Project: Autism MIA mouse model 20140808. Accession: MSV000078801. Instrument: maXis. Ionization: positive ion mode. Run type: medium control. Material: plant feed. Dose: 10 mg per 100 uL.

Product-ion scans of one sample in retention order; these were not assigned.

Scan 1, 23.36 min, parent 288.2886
{m/z = 91.0593; I = 13 / m/z = 96.9930; I = 10 / m/z = 105.0415; I = 11 / m/z = 113.0595; I = 13 / m/z = 124.9969; I = 10 / m/z = 132.9812; I = 11 / m/z = 144.0703; I = 13 / m/z = 152.9231; I = 10 / m/z = 152.9526; I = 12 / m/z = 173.1461; I = 14 / m/z = 206.0444; I = 10 / m/z = 214.9257; I = 14 / m/z = 214.9899; I = 10 / m/z = 216.9454; I = 12 / m/z = 217.9454; I = 11 / m/z = 218.9361; I = 9 / m/z = 221.1222; I = 12 / m/z = 224.0599; I = 14 / m/z = 228.0490; I = 16 / m/z = 238.9131; I = 12 / m/z = 239.9410; I = 11 / m/z = 244.9424; I = 11 / m/z = 245.9301; I = 10 / m/z = 248.1058; I = 12 / m/z = 253.9223; I = 10 / m/z = 256.9177; I = 9 / m/z = 258.1235; I = 11 / m/z = 263.9074; I = 14 / m/z = 265.0686; I = 9 / m/z = 272.8282; I = 9 / m/z = 272.9268; I = 11 / m/z = 275.0601; I = 12 / m/z = 275.0931; I = 12 / m/z = 280.0869; I = 9 / m/z = 286.2537; I = 9 / m/z = 288.2900; I = 100}

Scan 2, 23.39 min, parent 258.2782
{m/z = 110.0534; I = 14 / m/z = 117.0919; I = 16 / m/z = 124.9725; I = 15 / m/z = 144.1787; I = 29 / m/z = 147.0409; I = 15 / m/z = 154.9837; I = 16 / m/z = 155.9211; I = 16 / m/z = 156.0105; I = 21 / m/z = 156.0851; I = 23 / m/z = 157.0906; I = 15 / m/z = 172.9342; I = 16 / m/z = 174.0896; I = 18 / m/z = 194.9133; I = 16 / m/z = 196.9205; I = 18 / m/z = 197.0434; I = 15 / m/z = 198.9281; I = 21 / m/z = 199.9548; I = 20 / m/z = 200.9207; I = 15 / m/z = 202.1009; I = 22 / m/z = 209.9513; I = 18 / m/z = 215.0249; I = 15 / m/z = 215.0716; I = 16 / m/z = 215.1154; I = 16 / m/z = 216.9390; I = 38 / m/z = 218.9296; I = 19 / m/z = 224.9361; I = 19 / m/z = 227.1159; I = 15 / m/z = 234.9564; I = 89 / m/z = 235.9495; I = 22 / m/z = 236.8732; I = 22 / m/z = 236.9404; I = 15 / m/z = 241.2090; I = 15 / m/z = 246.9387; I = 22 / m/z = 252.9582; I = 16 / m/z = 256.2990; I = 26 / m/z = 258.2779; I = 100}

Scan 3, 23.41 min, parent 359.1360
{m/z = 121.0635; I = 38 / m/z = 179.0927; I = 43 / m/z = 181.0918; I = 40 / m/z = 196.9371; I = 48 / m/z = 205.1517; I = 48 / m/z = 218.8889; I = 40 / m/z = 237.0781; I = 47 / m/z = 253.0138; I = 36 / m/z = 253.8751; I = 49 / m/z = 262.9227; I = 43 / m/z = 269.0175; I = 38 / m/z = 270.8736; I = 41 / m/z = 274.9017; I = 34 / m/z = 282.8898; I = 38 / m/z = 293.9516; I = 39 / m/z = 300.1354; I = 35 / m/z = 300.8905; I = 76 / m/z = 301.8677; I = 34 / m/z = 303.0887; I = 38 / m/z = 306.9131; I = 50 / m/z = 308.9094; I = 83 / m/z = 312.1303; I = 43 / m/z = 318.6755; I = 44 / m/z = 318.8708; I = 45 / m/z = 322.7181; I = 50 / m/z = 323.2328; I = 51 / m/z = 324.1775; I = 37 / m/z = 330.0987; I = 45 / m/z = 330.8929; I = 48 / m/z = 332.9851; I = 36 / m/z = 335.0024; I = 34 / m/z = 338.1075; I = 43 / m/z = 340.8821; I = 36 / m/z = 341.2931; I = 46 / m/z = 357.1329; I = 38 / m/z = 359.1323; I = 100}

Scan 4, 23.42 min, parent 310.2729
{m/z = 119.0498; I = 21 / m/z = 124.0801; I = 22 / m/z = 137.0229; I = 22 / m/z = 147.0408; I = 25 / m/z = 160.8848; I = 26 / m/z = 166.0980; I = 22 / m/z = 173.1277; I = 21 / m/z = 177.0622; I = 28 / m/z = 192.9577; I = 22 / m/z = 200.0644; I = 28 / m/z = 206.1300; I = 22 / m/z = 206.8817; I = 29 / m/z = 207.1249; I = 27 / m/z = 223.0427; I = 25 / m/z = 223.8395; I = 23 / m/z = 231.0775; I = 24 / m/z = 233.8978; I = 24 / m/z = 240.9308; I = 26 / m/z = 242.1147; I = 27 / m/z = 245.0014; I = 21 / m/z = 248.8801; I = 25 / m/z = 257.9093; I = 29 / m/z = 261.8755; I = 22 / m/z = 269.9153; I = 27 / m/z = 272.8971; I = 22 / m/z = 273.9330; I = 26 / m/z = 274.8951; I = 26 / m/z = 275.1953; I = 26 / m/z = 276.9085; I = 62 / m/z = 282.1310; I = 23 / m/z = 285.8816; I = 21 / m/z = 286.9251; I = 21 / m/z = 289.9279; I = 28 / m/z = 294.9167; I = 100 / m/z = 307.9000; I = 26 / m/z = 310.2685; I = 43}

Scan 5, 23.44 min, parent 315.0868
{m/z = 138.0328; I = 31 / m/z = 145.0434; I = 42 / m/z = 158.9280; I = 34 / m/z = 167.0362; I = 78 / m/z = 173.0989; I = 34 / m/z = 177.1310; I = 30 / m/z = 212.9212; I = 31 / m/z = 216.0916; I = 26 / m/z = 220.0261; I = 27 / m/z = 221.1604; I = 28 / m/z = 231.2074; I = 29 / m/z = 235.8638; I = 25 / m/z = 242.9137; I = 25 / m/z = 244.0641; I = 28 / m/z = 248.7765; I = 31 / m/z = 255.0616; I = 67 / m/z = 258.8975; I = 31 / m/z = 259.9127; I = 40 / m/z = 261.2097; I = 27 / m/z = 272.0779; I = 44 / m/z = 272.9397; I = 38 / m/z = 276.9051; I = 45 / m/z = 277.0493; I = 25 / m/z = 277.9070; I = 31 / m/z = 281.0695; I = 27 / m/z = 291.0379; I = 25 / m/z = 294.9177; I = 95 / m/z = 295.9942; I = 40 / m/z = 296.9097; I = 25 / m/z = 299.8976; I = 27 / m/z = 300.0587; I = 37 / m/z = 312.9407; I = 40 / m/z = 313.0410; I = 28 / m/z = 313.0656; I = 53 / m/z = 313.0973; I = 33 / m/z = 315.0900; I = 100}

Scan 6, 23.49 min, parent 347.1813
{m/z = 129.0201; I = 46 / m/z = 149.1344; I = 66 / m/z = 152.0044; I = 45 / m/z = 165.0563; I = 58 / m/z = 176.8955; I = 46 / m/z = 195.1409; I = 46 / m/z = 201.2363; I = 67 / m/z = 202.8846; I = 57 / m/z = 212.9241; I = 49 / m/z = 231.0743; I = 69 / m/z = 243.1587; I = 46 / m/z = 249.1185; I = 52 / m/z = 257.1911; I = 44 / m/z = 261.8723; I = 45 / m/z = 262.9097; I = 48 / m/z = 269.9381; I = 44 / m/z = 271.9351; I = 44 / m/z = 283.1775; I = 45 / m/z = 291.8954; I = 46 / m/z = 300.9257; I = 57 / m/z = 304.0416; I = 48 / m/z = 308.9023; I = 52 / m/z = 310.6736; I = 52 / m/z = 310.7718; I = 61 / m/z = 314.7641; I = 81 / m/z = 318.3949; I = 54 / m/z = 323.0360; I = 44 / m/z = 323.8659; I = 46 / m/z = 327.1313; I = 58 / m/z = 329.1128; I = 70 / m/z = 330.3878; I = 47 / m/z = 337.1462; I = 49 / m/z = 345.1435; I = 47 / m/z = 345.1834; I = 52 / m/z = 345.2070; I = 45 / m/z = 347.1817; I = 100}

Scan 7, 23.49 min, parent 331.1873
{m/z = 103.0593; I = 75 / m/z = 109.0291; I = 73 / m/z = 120.0816; I = 69 / m/z = 128.9840; I = 58 / m/z = 130.0819; I = 59 / m/z = 131.1206; I = 63 / m/z = 135.1227; I = 59 / m/z = 152.0486; I = 76 / m/z = 168.0208; I = 68 / m/z = 169.1028; I = 62 / m/z = 177.0516; I = 66 / m/z = 179.1456; I = 70 / m/z = 207.1449; I = 65 / m/z = 208.9091; I = 59 / m/z = 230.1109; I = 77 / m/z = 242.1301; I = 69 / m/z = 248.1181; I = 86 / m/z = 261.2258; I = 65 / m/z = 268.9228; I = 59 / m/z = 270.1309; I = 73 / m/z = 270.2061; I = 70 / m/z = 274.0415; I = 61 / m/z = 274.8653; I = 76 / m/z = 277.2446; I = 68 / m/z = 278.9062; I = 80 / m/z = 290.8929; I = 100 / m/z = 291.9022; I = 69 / m/z = 295.2794; I = 61 / m/z = 295.3034; I = 72 / m/z = 300.8939; I = 72 / m/z = 310.0149; I = 66 / m/z = 312.2918; I = 62 / m/z = 315.0546; I = 66 / m/z = 321.1798; I = 82 / m/z = 322.6501; I = 82 / m/z = 329.1309; I = 62}

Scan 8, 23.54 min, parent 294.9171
{m/z = 45.9080; I = 38 / m/z = 93.0726; I = 38 / m/z = 151.0692; I = 43 / m/z = 158.1116; I = 42 / m/z = 158.9255; I = 35 / m/z = 169.0899; I = 48 / m/z = 174.0212; I = 44 / m/z = 177.0887; I = 42 / m/z = 183.9373; I = 49 / m/z = 192.0167; I = 43 / m/z = 198.0047; I = 33 / m/z = 199.0164; I = 42 / m/z = 214.1448; I = 42 / m/z = 214.9207; I = 49 / m/z = 232.0338; I = 38 / m/z = 232.1489; I = 42 / m/z = 232.9269; I = 54 / m/z = 244.0155; I = 40 / m/z = 246.9884; I = 50 / m/z = 250.9417; I = 100 / m/z = 252.9205; I = 42 / m/z = 253.1656; I = 52 / m/z = 254.9138; I = 35 / m/z = 257.0316; I = 34 / m/z = 258.9107; I = 46 / m/z = 259.8998; I = 36 / m/z = 260.9205; I = 53 / m/z = 267.9094; I = 41 / m/z = 268.1438; I = 33 / m/z = 271.8859; I = 35 / m/z = 273.1106; I = 34 / m/z = 273.9527; I = 36 / m/z = 275.0335; I = 51 / m/z = 275.2038; I = 39 / m/z = 278.9063; I = 36 / m/z = 293.2801; I = 33}

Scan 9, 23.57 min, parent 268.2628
{m/z = 122.9462; I = 74 / m/z = 127.0375; I = 58 / m/z = 156.9982; I = 78 / m/z = 158.0216; I = 72 / m/z = 160.9705; I = 61 / m/z = 167.1300; I = 62 / m/z = 178.9888; I = 58 / m/z = 179.9881; I = 74 / m/z = 180.9687; I = 65 / m/z = 186.9382; I = 57 / m/z = 191.0011; I = 61 / m/z = 197.0404; I = 81 / m/z = 198.9375; I = 67 / m/z = 202.9980; I = 56 / m/z = 205.1142; I = 67 / m/z = 213.0751; I = 100 / m/z = 213.1651; I = 68 / m/z = 216.9334; I = 56 / m/z = 219.9140; I = 62 / m/z = 221.9302; I = 65 / m/z = 224.1193; I = 67 / m/z = 225.2731; I = 56 / m/z = 226.0918; I = 58 / m/z = 226.9359; I = 75 / m/z = 228.0669; I = 68 / m/z = 230.9353; I = 64 / m/z = 231.9399; I = 78 / m/z = 234.9411; I = 65 / m/z = 236.1021; I = 56 / m/z = 238.1081; I = 65 / m/z = 240.0980; I = 56 / m/z = 246.0329; I = 68 / m/z = 252.9948; I = 78 / m/z = 255.0457; I = 72 / m/z = 265.9143; I = 65 / m/z = 268.2657; I = 88}

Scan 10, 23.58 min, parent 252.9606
{m/z = 95.0886; I = 18 / m/z = 132.9926; I = 17 / m/z = 145.0195; I = 27 / m/z = 158.9326; I = 19 / m/z = 161.9612; I = 22 / m/z = 174.9855; I = 20 / m/z = 179.9240; I = 19 / m/z = 182.0164; I = 19 / m/z = 186.0500; I = 20 / m/z = 197.0404; I = 20 / m/z = 197.0599; I = 18 / m/z = 198.9226; I = 21 / m/z = 199.9293; I = 18 / m/z = 201.0671; I = 18 / m/z = 202.9045; I = 18 / m/z = 202.9441; I = 18 / m/z = 205.9187; I = 24 / m/z = 206.0557; I = 20 / m/z = 213.0577; I = 19 / m/z = 214.9350; I = 22 / m/z = 216.9375; I = 50 / m/z = 218.9477; I = 17 / m/z = 221.9332; I = 18 / m/z = 230.9314; I = 23 / m/z = 231.9308; I = 19 / m/z = 232.0459; I = 17 / m/z = 232.9284; I = 21 / m/z = 234.0377; I = 24 / m/z = 234.9118; I = 18 / m/z = 234.9521; I = 100 / m/z = 236.0319; I = 22 / m/z = 240.1781; I = 19 / m/z = 240.9092; I = 27 / m/z = 248.9271; I = 19 / m/z = 251.0876; I = 18 / m/z = 252.9592; I = 54}

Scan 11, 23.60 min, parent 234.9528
{m/z = 110.1033; I = 34 / m/z = 121.0459; I = 42 / m/z = 123.0405; I = 32 / m/z = 135.0949; I = 32 / m/z = 137.0647; I = 36 / m/z = 147.0769; I = 35 / m/z = 152.9573; I = 70 / m/z = 157.0679; I = 32 / m/z = 158.9340; I = 56 / m/z = 167.9744; I = 36 / m/z = 168.9192; I = 34 / m/z = 170.0325; I = 44 / m/z = 176.0314; I = 39 / m/z = 177.0515; I = 39 / m/z = 182.9371; I = 38 / m/z = 191.0010; I = 31 / m/z = 191.0559; I = 32 / m/z = 191.0752; I = 34 / m/z = 191.9416; I = 57 / m/z = 194.0255; I = 38 / m/z = 198.0382; I = 36 / m/z = 198.9312; I = 44 / m/z = 201.0689; I = 38 / m/z = 203.1112; I = 38 / m/z = 204.0548; I = 75 / m/z = 205.0576; I = 37 / m/z = 210.0749; I = 93 / m/z = 213.0602; I = 100 / m/z = 214.9138; I = 32 / m/z = 216.9436; I = 38 / m/z = 217.9393; I = 34 / m/z = 223.0396; I = 41 / m/z = 225.0760; I = 32 / m/z = 227.0826; I = 62 / m/z = 230.9292; I = 32}

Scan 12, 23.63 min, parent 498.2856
{m/z = 193.7709; I = 32 / m/z = 213.1768; I = 39 / m/z = 215.1677; I = 37 / m/z = 223.1527; I = 32 / m/z = 242.1611; I = 43 / m/z = 261.1103; I = 100 / m/z = 312.8828; I = 46 / m/z = 324.0737; I = 34 / m/z = 337.2480; I = 35 / m/z = 350.8612; I = 40 / m/z = 359.1881; I = 32 / m/z = 363.1797; I = 35 / m/z = 384.0920; I = 32 / m/z = 389.0701; I = 32 / m/z = 410.2695; I = 36 / m/z = 415.1302; I = 40 / m/z = 424.0892; I = 32 / m/z = 433.1067; I = 32 / m/z = 441.9221; I = 37 / m/z = 454.2153; I = 40 / m/z = 454.8216; I = 32 / m/z = 458.5620; I = 33 / m/z = 462.2702; I = 38 / m/z = 463.2697; I = 42 / m/z = 463.7086; I = 32 / m/z = 465.6851; I = 34 / m/z = 467.2229; I = 34 / m/z = 469.1897; I = 41 / m/z = 470.5176; I = 40 / m/z = 472.8458; I = 32 / m/z = 475.3316; I = 32 / m/z = 477.1720; I = 33 / m/z = 479.1030; I = 36 / m/z = 484.2451; I = 34 / m/z = 484.7485; I = 33 / m/z = 486.2561; I = 34}
